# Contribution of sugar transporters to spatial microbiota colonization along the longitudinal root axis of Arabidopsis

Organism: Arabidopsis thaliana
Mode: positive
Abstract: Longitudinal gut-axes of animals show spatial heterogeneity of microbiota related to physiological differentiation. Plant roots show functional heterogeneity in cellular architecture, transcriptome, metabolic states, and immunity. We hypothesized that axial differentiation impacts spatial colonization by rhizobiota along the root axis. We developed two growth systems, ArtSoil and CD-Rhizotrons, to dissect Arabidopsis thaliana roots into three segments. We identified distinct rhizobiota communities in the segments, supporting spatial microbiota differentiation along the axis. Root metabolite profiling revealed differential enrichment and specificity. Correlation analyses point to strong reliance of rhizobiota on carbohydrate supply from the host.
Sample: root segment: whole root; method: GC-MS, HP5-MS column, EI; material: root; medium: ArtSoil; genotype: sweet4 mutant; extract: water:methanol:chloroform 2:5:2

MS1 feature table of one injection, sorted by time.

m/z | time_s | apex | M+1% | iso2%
173.0 | 315 | 3.9e3 | 21 | -
117.0 | 316 | 1.6e4 | - | -
133.0 | 316 | 1.3e4 | - | -
191.0 | 316 | 1.3e4 | 14 | 12
105.0 | 316 | 5.9e3 | - | -
106.0 | 316 | 6.5e3 | - | -
204.1 | 319 | 1.6e4 | 23 | 10
189.0 | 319 | 8.1e3 | - | -
159.1 | 319 | 1.1e4 | - | -
129.0 | 319 | 2.7e3 | - | -
220.1 | 320 | 3.1e3 | - | -
105.0 | 320 | 6.5e3 | - | -
116.0 | 320 | 6.2e3 | - | -
91.0 | 320 | 1.9e4 | - | -
76.1 | 320 | 1.9e4 | - | -
90.0 | 320 | 1.6e4 | - | -
63.0 | 320 | 1.5e4 | - | -
104.0 | 320 | 1.4e4 | - | -
100.0 | 320 | 1.2e4 | - | -
112.0 | 320 | 7.4e3 | - | -
97.0 | 320 | 7.2e3 | - | -
61.0 | 320 | 6.8e3 | - | -
198.0 | 320 | 5.7e3 | - | -
92.0 | 320 | 4.9e3 | - | -
228.1 | 320 | 3.5e3 | - | -
62.0 | 320 | 3.0e3 | - | -
160.0 | 320 | 2.7e3 | - | -
87.0 | 322 | 6.2e3 | - | -
81.0 | 322 | 1.9e4 | - | -
157.0 | 322 | 1.6e4 | - | -
119.0 | 322 | 1.5e4 | - | -
177.1 | 322 | 1.1e4 | 17 | -
123.0 | 322 | 1.1e4 | - | -
156.0 | 322 | 1.0e4 | - | -
125.0 | 322 | 8.8e3 | - | -
137.0 | 322 | 7.1e3 | - | -
96.0 | 322 | 6.9e3 | - | -
124.0 | 322 | 4.7e3 | - | -
111.0 | 322 | 3.2e3 | - | -
181.0 | 322 | 3.0e3 | - | -
95.0 | 322 | 2.2e3 | - | -
217.0 | 322 | 2.2e3 | - | -
83.0 | 322 | 2.5e3 | - | -
117.0 | 323 | 6.7e3 | - | -
66.9 | 323 | 3.7e3 | - | -
133.0 | 323 | 1.6e4 | - | -
101.0 | 323 | 5.2e3 | - | -
115.0 | 323 | 4.4e3 | - | -
207.0 | 324 | 1.5e4 | 21 | 14
251.0 | 324 | 5.1e3 | 25 | 18
265.0 | 324 | 1.3e4 | 25 | 22
205.0 | 324 | 1.2e4 | 22 | -
175.0 | 324 | 8.5e3 | - | -
249.0 | 324 | 7.7e3 | 25 | -
146.1 | 324 | 5.2e3 | - | -
262.1 | 324 | 7.4e3 | - | -
248.9 | 324 | 7.3e3 | 26 | -
159.1 | 324 | 6.4e3 | - | -
189.0 | 324 | 4.7e3 | - | -
174.0 | 324 | 2.4e3 | - | -
140.0 | 325 | 2.6e3 | - | -
160.0 | 325 | 1.0e4 | 14 | 5
126.0 | 327 | 1.2e4 | - | -
93.0 | 327 | 6.0e3 | - | -
61.0 | 327 | 5.0e3 | - | -
216.0 | 327 | 9.0e3 | 21 | 9
99.1 | 328 | 2.9e3 | - | -
132.1 | 328 | 2.0e4 | - | -
89.0 | 328 | 5.8e3 | - | -
119.0 | 328 | 3.9e3 | - | -
70.1 | 330 | 1.1e4 | - | -
84.1 | 330 | 9.0e3 | - | -
99.1 | 330 | 6.7e3 | - | -
98.1 | 330 | 5.3e3 | - | -
112.1 | 330 | 3.3e3 | - | -
121.0 | 330 | 2.4e3 | - | -
142.1 | 331 | 6.6e3 | - | -
155.0 | 331 | 1.9e4 | 17 | 6
81.0 | 331 | 1.5e4 | 12 | -
170.1 | 331 | 3.7e3 | - | -
235.0 | 331 | 3.6e3 | - | -
111.0 | 331 | 2.6e3 | - | -
125.0 | 331 | 2.3e3 | - | -
161.0 | 332 | 3.2e3 | 17 | 21
117.0 | 332 | 1.0e4 | - | -
89.0 | 333 | 7.6e3 | - | -
251.0 | 335 | 2.3e3 | 27 | 16
128.0 | 335 | 1.0e4 | - | -
248.9 | 338 | 3.0e3 | 25 | -
265.0 | 338 | 4.2e3 | 26 | 28
157.0 | 338 | 2.9e3 | - | -
129.0 | 338 | 2.3e3 | - | -
85.1 | 339 | 1.6e4 | - | -
98.0 | 339 | 3.5e3 | - | -
83.1 | 339 | 3.4e3 | - | -
99.1 | 339 | 2.3e3 | - | -
82.0 | 339 | 2.2e3 | - | -
112.1 | 340 | 2.4e3 | - | -
84.1 | 340 | 8.1e3 | - | -
104.0 | 341 | 1.9e4 | - | -
89.0 | 341 | 1.7e4 | 13 | -
119.0 | 341 | 1.2e4 | - | -
204.1 | 341 | 3.8e3 | 25 | -
81.0 | 342 | 3.6e3 | - | -
84.0 | 343 | 5.4e3 | - | -
99.1 | 343 | 3.5e3 | - | -
160.0 | 343 | 5.4e3 | 20 | 12
155.0 | 345 | 1.1e4 | - | -
133.0 | 345 | 9.8e3 | - | -
220.1 | 345 | 8.6e3 | 24 | 9
151.0 | 345 | 2.7e3 | - | -
167.0 | 345 | 1.4e4 | 16 | 10
163.0 | 345 | 1.1e4 | 18 | 13
137.0 | 345 | 7.4e3 | - | -
274.0 | 345 | 6.7e3 | 20 | 8
212.0 | 345 | 6.0e3 | 25 | 12
156.0 | 345 | 2.9e3 | - | -
70.1 | 345 | 1.5e4 | - | -
113.1 | 345 | 1.0e4 | 13 | -
112.1 | 345 | 5.8e3 | - | -
129.0 | 346 | 6.0e3 | - | -
111.0 | 346 | 2.2e3 | - | -
83.0 | 347 | 2.8e3 | - | -
87.1 | 348 | 4.2e3 | - | -
98.1 | 348 | 4.0e3 | - | -
99.1 | 348 | 5.6e3 | - | -
190.0 | 348 | 2.7e3 | - | -
146.1 | 349 | 3.7e3 | - | -
251.0 | 350 | 3.3e3 | - | -
98.0 | 351 | 3.0e3 | - | -
151.0 | 351 | 2.9e3 | - | -
136.0 | 351 | 8.0e3 | 15 | 5
150.0 | 351 | 5.5e3 | - | -
160.0 | 352 | 3.3e3 | 17 | -
175.1 | 352 | 1.1e4 | 16 | 7
219.1 | 352 | 2.8e3 | 24 | -
92.0 | 356 | 2.2e3 | - | -
122.0 | 356 | 1.3e4 | 17 | 10
97.0 | 356 | 5.7e3 | - | -
137.0 | 356 | 3.6e3 | - | -
120.0 | 356 | 3.1e3 | - | -
83.0 | 356 | 3.0e3 | - | -
197.0 | 356 | 3.0e3 | - | -
96.0 | 356 | 2.6e3 | - | -
136.0 | 356 | 9.0e3 | - | -
241.0 | 356 | 3.2e3 | 17 | -
93.0 | 356 | 3.0e3 | - | -
98.0 | 356 | 2.2e3 | - | -
139.0 | 357 | 2.2e3 | - | -
181.0 | 357 | 7.3e3 | 13 | -
112.0 | 357 | 3.5e3 | - | -
191.0 | 358 | 1.2e4 | 22 | -
279.1 | 358 | 8.6e3 | 28 | 28
189.0 | 358 | 4.0e3 | - | -
246.9 | 358 | 3.5e3 | - | -
263.0 | 358 | 2.9e3 | 29 | -
177.0 | 358 | 2.8e3 | - | -
265.0 | 358 | 2.6e3 | 28 | -
193.0 | 358 | 4.2e3 | 22 | 12
113.1 | 359 | 4.9e3 | - | -
154.0 | 359 | 4.9e3 | - | -
115.0 | 359 | 3.8e3 | - | -
97.0 | 359 | 4.4e3 | - | -
171.1 | 359 | 4.0e3 | 21 | -
87.0 | 359 | 3.8e3 | - | -
155.0 | 359 | 2.5e3 | - | -
146.1 | 360 | 3.8e3 | - | -
174.0 | 365 | 1.3e4 | 15 | 8
89.0 | 365 | 2.8e3 | - | -
115.0 | 366 | 3.5e3 | - | -
228.0 | 366 | 6.0e3 | - | -
97.1 | 366 | 4.8e3 | - | -
128.1 | 366 | 5.5e3 | - | -
146.1 | 367 | 3.0e3 | - | -
98.1 | 367 | 4.4e3 | - | -
84.1 | 368 | 1.3e4 | - | -
151.0 | 368 | 1.2e4 | 19 | 6
113.1 | 368 | 9.9e3 | - | -
99.1 | 368 | 6.1e3 | - | -
166.0 | 368 | 3.8e3 | 18 | 9
170.1 | 368 | 2.4e3 | - | -
70.1 | 368 | 1.4e4 | - | -
83.0 | 368 | 3.2e3 | - | -
112.1 | 369 | 5.1e3 | - | -
174.1 | 370 | 8.1e3 | - | -
176.9 | 370 | 3.6e3 | - | -
140.0 | 370 | 2.8e3 | - | -
191.0 | 370 | 1.7e4 | 19 | -
279.1 | 370 | 1.1e4 | - | -
193.0 | 370 | 7.1e3 | 15 | 14
189.0 | 370 | 6.7e3 | - | -
246.9 | 370 | 5.7e3 | 27 | -
280.0 | 370 | 3.7e3 | - | -
265.0 | 370 | 3.6e3 | 29 | 18
175.0 | 370 | 2.8e3 | - | -
281.0 | 370 | 2.7e3 | 27 | 18
205.0 | 370 | 2.2e3 | - | -
263.0 | 370 | 3.7e3 | - | -
187.0 | 371 | 4.6e3 | 22 | -
104.0 | 371 | 3.1e3 | - | -
